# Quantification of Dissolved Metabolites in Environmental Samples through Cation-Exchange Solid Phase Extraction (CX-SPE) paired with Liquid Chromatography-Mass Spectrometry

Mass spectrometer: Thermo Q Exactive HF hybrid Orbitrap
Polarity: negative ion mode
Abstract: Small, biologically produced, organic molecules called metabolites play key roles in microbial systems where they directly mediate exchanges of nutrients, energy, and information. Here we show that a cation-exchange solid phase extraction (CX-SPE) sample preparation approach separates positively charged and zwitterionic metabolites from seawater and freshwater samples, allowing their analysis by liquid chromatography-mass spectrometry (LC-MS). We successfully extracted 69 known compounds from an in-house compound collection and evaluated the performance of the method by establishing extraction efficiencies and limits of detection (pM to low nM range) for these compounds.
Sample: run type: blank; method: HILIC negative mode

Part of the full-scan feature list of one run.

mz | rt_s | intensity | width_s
76.987 | 6 | 1.4e7 | 5
69.008 | 6 | 4.4e5 | 6
61.987 | 8 | 1.0e7 | 5
85.999 | 8 | 7.4e6 | 3
96.959 | 8 | 2.1e6 | 7
116.928 | 9 | 1.8e7 | 6
80.964 | 9 | 1.3e6 | 18
66.009 | 9 | 9.7e5 | 5
99.925 | 9 | 5.9e5 | 7
109.040 | 10 | 2.2e6 | 16
91.029 | 10 | 1.7e6 | 21
65.013 | 10 | 1.7e6 | 9
82.040 | 10 | 1.4e6 | 11
92.024 | 10 | 1.2e6 | 9
145.051 | 10 | 9.5e5 | 21
68.013 | 10 | 7.8e5 | 9
136.051 | 10 | 7.2e5 | 16
148.051 | 10 | 7.0e5 | 16
122.035 | 10 | 5.7e5 | 16
123.056 | 10 | 5.6e5 | 21
124.051 | 10 | 5.1e5 | 16
111.055 | 10 | 4.5e5 | 12
107.024 | 10 | 4.0e5 | 9
95.024 | 10 | 4.0e5 | 16
106.040 | 11 | 1.5e7 | 21
107.035 | 11 | 1.9e6 | 21
132.056 | 11 | 1.3e6 | 20
121.051 | 11 | 8.0e5 | 21
120.056 | 11 | 7.8e5 | 21
163.062 | 11 | 7.0e5 | 13
133.051 | 11 | 6.7e5 | 13
130.040 | 11 | 6.7e5 | 12
105.045 | 11 | 6.3e5 | 21
147.067 | 11 | 5.7e5 | 13
131.036 | 11 | 5.2e5 | 13
171.067 | 11 | 5.0e5 | 20
134.035 | 11 | 5.0e5 | 21
118.040 | 11 | 4.8e5 | 20
159.067 | 11 | 4.8e5 | 13
157.051 | 11 | 4.4e5 | 21
186.078 | 11 | 4.1e5 | 13
83.024 | 13 | 2.1e6 | 16
82.029 | 13 | 4.6e5 | 27
110.035 | 14 | 5.1e5 | 9
150.067 | 14 | 4.6e5 | 21
156.012 | 15 | 5.6e6 | 246
157.015 | 24 | 3.9e5 | 103
86.024 | 29 | 6.1e5 | 82
61.987 | 37 | 2.6e6 | 61
61.001 | 37 | 5.0e5 | 62
130.040 | 39 | 7.0e5 | 14
163.062 | 39 | 6.3e5 | 13
159.067 | 39 | 4.7e5 | 14
157.051 | 39 | 4.7e5 | 14
121.051 | 40 | 9.0e5 | 14
120.056 | 40 | 8.9e5 | 16
105.045 | 40 | 7.2e5 | 14
131.036 | 40 | 5.1e5 | 13
106.040 | 42 | 1.5e7 | 13
132.056 | 42 | 1.4e6 | 16
145.051 | 42 | 9.7e5 | 12
133.051 | 42 | 6.6e5 | 14
68.013 | 42 | 5.7e5 | 11
148.051 | 42 | 5.7e5 | 13
110.035 | 42 | 4.7e5 | 11
147.067 | 42 | 4.6e5 | 14
186.078 | 42 | 4.3e5 | 14
95.979 | 46 | 4.9e5 | 44
237.125 | 46 | 4.7e5 | 79
206.047 | 49 | 5.8e5 | 314
96.976 | 49 | 3.7e5 | 17
166.054 | 52 | 2.1e7 | 94
139.006 | 62 | 3.8e5 | 125
238.072 | 84 | 5.1e6 | 8
239.068 | 85 | 6.1e6 | 8
252.088 | 85 | 1.6e6 | 8
421.113 | 85 | 1.2e6 | 9
255.026 | 85 | 6.9e5 | 8
247.138 | 87 | 9.7e5 | 8
222.077 | 87 | 8.7e5 | 8
207.139 | 87 | 8.2e5 | 7
224.056 | 87 | 7.6e5 | 8
233.122 | 87 | 4.7e5 | 6
351.038 | 87 | 3.9e5 | 8
253.145 | 88 | 1.9e6 | 8
209.155 | 88 | 1.3e6 | 6
293.177 | 88 | 1.0e6 | 9
281.119 | 88 | 6.5e5 | 8
247.098 | 88 | 5.8e5 | 18
261.114 | 88 | 4.5e5 | 19
210.041 | 89 | 7.3e6 | 6
326.086 | 89 | 1.2e6 | 10
227.990 | 89 | 8.4e5 | 8
199.170 | 89 | 3.8e5 | 132
277.145 | 90 | 1.1e6 | 9
193.087 | 90 | 7.3e5 | 7
211.036 | 91 | 3.6e6 | 8
278.119 | 91 | 1.0e6 | 7
224.093 | 91 | 9.5e5 | 8
249.150 | 91 | 5.0e5 | 8
